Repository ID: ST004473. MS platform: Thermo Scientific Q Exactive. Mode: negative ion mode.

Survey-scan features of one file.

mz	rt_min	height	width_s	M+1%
223.020	7.69	4.6e5	44	7
74.025	7.69	1.8e5	4	-
160.062	7.71	8.0e5	12	8
141.071	7.71	3.6e5	14	-
299.006	7.71	1.9e5	37	-
236.971	7.71	1.7e5	47	-
215.129	7.72	6.0e5	15	-
116.035	7.76	1.1e6	13	5
130.051	7.76	3.9e5	15	-
74.025	7.76	2.3e5	12	-
140.964	7.77	3.6e5	9	-
234.976	7.80	4.5e5	47	-
175.061	7.82	1.9e5	27	-
75.009	7.83	1.3e6	76	-
140.963	7.83	3.3e5	8	-
201.113	7.87	1.1e6	19	-
231.124	7.87	4.3e5	13	-
174.992	7.88	7.6e5	28	-
221.046	7.89	3.0e5	9	-
132.982	7.89	2.1e5	10	-
169.087	7.89	1.8e5	21	-
241.072	7.89	2.0e5	10	-
146.046	7.90	4.5e5	8	-
215.056	7.90	5.8e5	7	10
215.093	7.90	5.1e5	8	-
213.041	7.90	4.7e5	8	12
257.067	7.90	3.8e5	8	13
227.056	7.90	3.5e5	8	-
153.019	7.90	3.3e5	7	-
171.066	7.90	2.9e5	8	-
243.124	7.90	2.8e5	10	-
243.087	7.90	2.7e5	11	-
217.108	7.91	8.3e5	8	12
231.088	7.91	7.5e5	7	13
229.072	7.91	6.1e5	8	11
187.072	7.91	5.6e5	7	8
127.077	7.91	5.1e5	8	16
360.072	7.91	5.1e5	8	13
157.051	7.91	3.9e5	8	-
101.061	7.91	3.8e5	129	-
259.119	7.91	3.5e5	9	16
213.077	7.91	2.9e5	8	-
259.082	7.91	2.9e5	8	14
199.098	7.91	2.5e5	9	-
199.061	7.91	2.5e5	8	-
197.082	7.91	2.3e5	8	-
257.103	7.91	2.1e5	9	-
189.077	7.91	1.9e5	8	-
171.030	7.91	1.8e5	7	-
231.051	7.91	1.7e5	9	-
203.056	7.92	1.5e6	7	9
201.041	7.92	1.4e6	7	-
337.045	7.92	1.2e6	8	12
145.051	7.92	9.3e5	9	6
99.045	7.92	8.1e5	7	6
187.025	7.92	6.6e5	7	8
173.082	7.92	5.8e5	10	10
201.077	7.92	5.2e5	7	10
217.072	7.92	5.1e5	7	10
322.069	7.92	4.0e5	8	-
111.009	7.92	3.9e5	8	-
259.073	7.92	3.7e5	7	11
229.108	7.92	3.7e5	7	12
157.014	7.92	3.6e5	8	-
245.103	7.92	3.0e5	8	-
143.035	7.92	2.7e5	8	-
231.099	7.92	2.4e5	6	-
245.067	7.92	2.1e5	8	-
287.114	7.92	2.1e5	8	-
271.083	7.92	1.8e5	8	-
187.098	7.92	1.2e6	8	12
216.099	7.92	7.2e5	6	10
221.067	7.92	4.0e5	8	-
187.061	7.92	3.5e5	8	-
155.035	7.92	3.3e5	7	-
125.024	7.92	2.6e5	7	-
197.009	7.92	2.5e5	8	-
319.095	7.92	2.3e5	8	-
299.092	7.92	2.2e5	6	-
207.030	7.92	2.1e5	7	-
243.051	7.92	2.1e5	8	-
115.077	7.93	5.2e5	110	-
189.041	7.93	3.9e5	7	-
106.041	7.93	3.6e5	4	-
217.035	7.93	2.7e5	8	-
175.025	7.93	2.7e5	7	-
295.050	7.93	2.4e5	9	-
122.033	7.93	2.3e5	142	-
273.098	7.94	2.5e5	8	-
135.030	7.94	1.7e5	11	-
135.895	7.94	5.9e5	14	-
145.014	7.95	1.8e5	10	-
116.929	7.95	6.8e5	12	-
194.906	7.96	3.1e5	13	-
235.954	7.98	3.2e5	32	-
132.900	7.98	2.9e5	13	-
137.892	7.99	2.0e5	12	-
140.963	7.99	1.9e5	3	-
95.980	8.00	2.4e5	51	-
117.019	8.01	1.5e6	22	-
114.936	8.01	7.9e5	9	-
141.070	8.02	2.0e5	11	-
92.928	8.03	2.9e5	38	-
76.970	8.04	2.4e5	47	-
98.949	8.04	1.8e5	1	-
114.936	8.07	7.4e5	2	-
94.925	8.07	2.0e5	36	-
143.108	8.08	3.3e5	374	-
219.176	8.08	1.9e5	70	16
119.017	8.08	1.2e6	118	-
179.038	8.09	1.1e6	113	-
172.958	8.09	3.3e5	57	-
106.041	8.14	4.5e5	2	-
144.103	8.22	1.8e5	23	-
94.030	8.25	2.5e5	24	-
114.936	8.26	6.4e5	4	-
182.010	8.26	4.5e5	20	-
141.072	8.26	2.1e5	3	-
141.070	8.28	2.5e5	3	-
140.964	8.29	2.5e5	14	-
176.984	8.29	2.4e5	52	-
87.045	8.37	4.1e5	41	-
141.070	8.38	2.5e5	5	-
537.665	8.38	2.3e5	16	-
164.006	8.42	2.3e5	6	-
140.963	8.44	2.5e5	7	-
164.004	8.48	3.5e5	5	-
525.665	8.54	3.7e5	17	47
285.086	8.55	2.7e5	20	-
116.051	8.55	2.2e5	22	-
158.061	8.56	2.0e5	23	-
140.964	8.56	2.8e5	6	-
112.986	8.57	8.5e5	249	-
164.152	8.59	1.9e5	4	-
141.071	8.61	2.7e5	7	-
260.060	8.62	2.9e5	24	-
147.045	8.65	1.2e6	13	-
246.075	8.65	1.1e6	27	14
204.064	8.65	2.8e5	23	-
164.004	8.68	6.2e5	4	10
164.151	8.68	2.1e5	4	-
524.657	8.68	2.0e5	14	49
166.076	8.68	1.9e5	25	-
165.069	8.69	2.4e5	24	-
130.146	8.69	1.7e5	2	-
163.992	8.70	2.1e5	2	-
130.031	8.70	1.9e5	1	-
130.041	8.70	5.0e5	2	-
114.936	8.71	6.5e5	28	-
130.134	8.71	5.1e5	5	-
501.665	8.71	1.9e5	16	-
163.990	8.71	2.0e5	4	-
130.040	8.72	7.1e5	3	-
164.005	8.72	5.9e5	13	-
340.034	8.72	2.3e5	27	19
126.905	8.74	6.0e5	102	-
130.145	8.74	2.0e5	1	-
163.992	8.74	1.9e5	2	-
130.144	8.75	2.8e5	2	-
164.152	8.75	1.9e5	2	-
126.905	8.76	5.7e5	2	-
130.135	8.78	9.1e5	6	-
164.140	8.78	5.4e5	11	8
126.905	8.79	5.8e5	2	-
130.030	8.81	3.8e5	2	-
130.133	8.82	8.2e5	2	-
126.905	8.82	6.0e5	3	-
130.031	8.83	3.3e5	3	-
265.075	8.83	3.2e5	157	-
141.070	8.84	2.8e5	4	-
140.962	8.84	2.4e5	5	-
164.007	8.84	1.9e5	4	-
242.078	8.86	4.1e5	27	-
130.144	8.87	4.3e5	5	-
131.035	8.88	7.3e5	5	-
130.030	8.89	5.1e5	6	-
130.040	8.90	1.4e6	5	7
130.145	8.90	4.9e5	1	-
140.964	8.90	2.8e5	14	-
115.077	8.90	4.0e5	7	-
126.905	8.93	6.2e5	5	-
115.077	8.94	3.9e5	11	-
164.140	8.94	3.3e5	7	-
106.041	8.95	2.4e5	2	-
293.176	8.95	1.7e5	62	-
215.129	8.96	4.1e5	23	-
164.005	8.96	2.6e5	7	-
131.035	8.97	5.3e5	15	-
128.036	8.98	5.5e5	2	-
140.964	8.98	3.0e5	8	-
188.046	8.98	1.7e5	39	-
283.164	8.99	2.2e5	40	-
126.905	9.00	6.4e5	4	-
170.080	9.02	3.5e5	48	-
132.091	9.02	6.1e5	51	-
128.036	9.03	6.1e5	3	-
306.050	9.04	4.0e5	52	-
141.071	9.04	3.1e5	9	-
126.905	9.04	6.0e5	3	-
308.045	9.04	2.0e5	48	-
